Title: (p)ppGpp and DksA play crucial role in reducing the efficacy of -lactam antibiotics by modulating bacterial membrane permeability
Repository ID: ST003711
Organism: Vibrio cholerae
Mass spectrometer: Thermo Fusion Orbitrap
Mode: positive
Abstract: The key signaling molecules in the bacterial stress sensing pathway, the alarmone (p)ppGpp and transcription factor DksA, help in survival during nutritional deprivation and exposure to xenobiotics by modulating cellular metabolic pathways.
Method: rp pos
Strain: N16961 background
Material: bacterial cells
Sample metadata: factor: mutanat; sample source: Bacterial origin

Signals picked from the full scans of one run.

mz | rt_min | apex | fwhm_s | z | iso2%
102.0093 | 7.14 | 4.6e3 | 57 | - | -
284.9286 | 7.14 | 4.5e3 | 21 | - | -
235.1905 | 7.14 | 4.5e3 | 55 | - | -
141.0659 | 7.14 | 4.5e3 | 12 | - | -
220.1778 | 7.14 | 4.4e3 | 46 | - | -
413.2760 | 7.16 | 1.0e4 | 14 | - | -
129.0545 | 7.16 | 6.1e3 | 48 | - | -
257.2112 | 7.16 | 5.5e3 | 23 | - | -
256.2353 | 7.19 | 9.3e3 | 59 | - | -
501.2530 | 7.19 | 9.3e3 | 7 | 3 | -
145.0860 | 7.19 | 4.5e3 | 18 | - | -
236.2090 | 7.19 | 4.2e3 | 46 | - | -
158.0125 | 7.19 | 4.2e3 | 14 | - | -
333.3000 | 7.22 | 1.2e4 | 353 | - | -
250.9031 | 7.22 | 7.8e3 | 156 | - | -
151.9746 | 7.22 | 5.7e3 | 130 | - | -
265.2527 | 7.22 | 5.3e3 | 20 | - | -
237.1461 | 7.22 | 4.0e3 | 32 | - | -
160.0969 | 7.22 | 3.9e3 | 12 | - | -
251.2007 | 7.22 | 3.8e3 | 11 | - | -
122.0894 | 7.22 | 3.8e3 | 21 | - | -
173.0288 | 7.22 | 3.5e3 | 21 | - | -
267.1958 | 7.22 | 3.3e3 | 16 | - | -
164.9791 | 7.22 | 3.1e3 | 23 | - | -
235.0941 | 7.25 | 8.5e3 | 11 | - | -
277.9221 | 7.25 | 6.5e3 | 92 | - | -
128.1071 | 7.25 | 6.2e3 | 142 | - | -
195.1380 | 7.25 | 6.1e3 | 286 | - | -
520.1392 | 7.25 | 4.8e3 | 43 | - | -
171.0629 | 7.25 | 4.6e3 | 30 | - | -
730.2426 | 7.25 | 4.1e3 | 12 | - | -
279.1704 | 7.28 | 3.2e4 | 9 | - | -
236.6784 | 7.28 | 1.3e4 | 7 | - | -
313.2141 | 7.28 | 7.0e3 | 231 | - | -
81.0530 | 7.28 | 5.0e3 | 92 | - | -
243.1955 | 7.28 | 4.6e3 | 18 | - | -
572.2923 | 7.31 | 9.0e3 | 7 | - | -
593.8436 | 7.31 | 8.2e3 | 7 | - | -
380.1817 | 7.31 | 8.1e3 | 9 | - | -
128.0707 | 7.31 | 7.3e3 | 353 | - | -
244.8861 | 7.31 | 5.5e3 | 76 | - | -
250.2013 | 7.31 | 4.9e3 | 21 | - | -
153.0066 | 7.31 | 4.7e3 | 73 | - | -
227.1643 | 7.31 | 4.5e3 | 51 | - | -
379.2232 | 7.34 | 1.5e4 | 7 | - | -
396.2314 | 7.34 | 1.0e4 | 7 | - | -
138.0550 | 7.34 | 7.5e3 | 140 | - | -
394.3470 | 7.34 | 6.8e3 | 309 | - | -
161.0961 | 7.34 | 4.7e3 | 18 | - | -
201.1122 | 7.37 | 5.0e3 | 41 | - | -
163.0736 | 7.37 | 4.8e3 | 11 | - | -
194.1468 | 7.37 | 4.5e3 | 46 | - | -
162.9737 | 7.37 | 4.3e3 | 12 | - | -
213.0734 | 7.40 | 1.2e4 | 20 | - | -
247.2268 | 7.40 | 8.1e3 | 376 | - | -
241.2047 | 7.40 | 7.1e3 | 19 | - | -
70.9806 | 7.40 | 6.7e3 | 44 | - | -
257.1359 | 7.40 | 5.6e3 | 106 | - | -
169.0474 | 7.40 | 5.1e3 | 32 | - | -
158.1257 | 7.40 | 4.7e3 | 27 | - | -
267.2320 | 7.40 | 3.9e3 | 11 | - | -
279.2724 | 7.40 | 3.4e3 | 19 | - | -
330.2388 | 7.43 | 2.0e4 | 7 | - | -
120.9809 | 7.43 | 1.5e4 | 293 | - | -
170.1176 | 7.43 | 1.1e4 | 9 | - | -
169.0856 | 7.43 | 9.7e3 | 37 | - | -
118.0945 | 7.43 | 5.1e3 | 43 | - | -
139.0503 | 7.43 | 4.8e3 | 37 | - | -
163.1482 | 7.43 | 4.7e3 | 35 | - | -
376.2597 | 7.43 | 4.6e3 | 28 | - | -
181.0495 | 7.43 | 4.2e3 | 20 | - | -
225.1469 | 7.43 | 4.1e3 | 39 | - | -
167.1066 | 7.46 | 1.6e4 | 27 | - | -
171.1015 | 7.46 | 1.1e4 | 16 | - | -
217.0472 | 7.46 | 7.5e3 | 11 | - | -
134.0380 | 7.46 | 5.7e3 | 62 | - | -
313.1987 | 7.46 | 4.5e3 | 11 | - | -
255.1956 | 7.46 | 4.2e3 | 23 | - | -
279.1203 | 7.49 | 7.9e3 | 35 | - | -
149.1326 | 7.49 | 6.3e3 | 60 | - | -
265.1046 | 7.49 | 5.3e3 | 9 | - | -
195.0649 | 7.49 | 5.2e3 | 18 | - | -
257.2112 | 7.49 | 4.3e3 | 11 | - | -
159.1128 | 7.49 | 3.8e3 | 23 | - | -
155.0295 | 7.52 | 2.6e4 | 179 | - | -
139.0754 | 7.52 | 2.1e4 | 142 | - | -
615.6369 | 7.52 | 1.7e4 | 7 | - | -
185.0808 | 7.52 | 9.9e3 | 20 | - | -
182.0812 | 7.52 | 7.9e3 | 9 | - | -
421.3222 | 7.52 | 6.8e3 | 108 | - | -
136.0757 | 7.52 | 4.5e3 | 21 | - | -
305.2516 | 7.52 | 4.0e3 | 18 | - | -
144.9482 | 7.52 | 3.7e3 | 16 | - | -
181.0859 | 7.52 | 3.2e3 | 18 | - | -
302.2075 | 7.55 | 1.3e4 | 12 | - | -
667.7223 | 7.55 | 1.0e4 | 11 | - | -
205.0858 | 7.55 | 9.8e3 | 7 | - | -
143.9969 | 7.55 | 5.1e3 | 43 | - | -
125.1326 | 7.55 | 4.2e3 | 14 | - | -
550.3216 | 7.58 | 1.9e4 | 5 | - | -
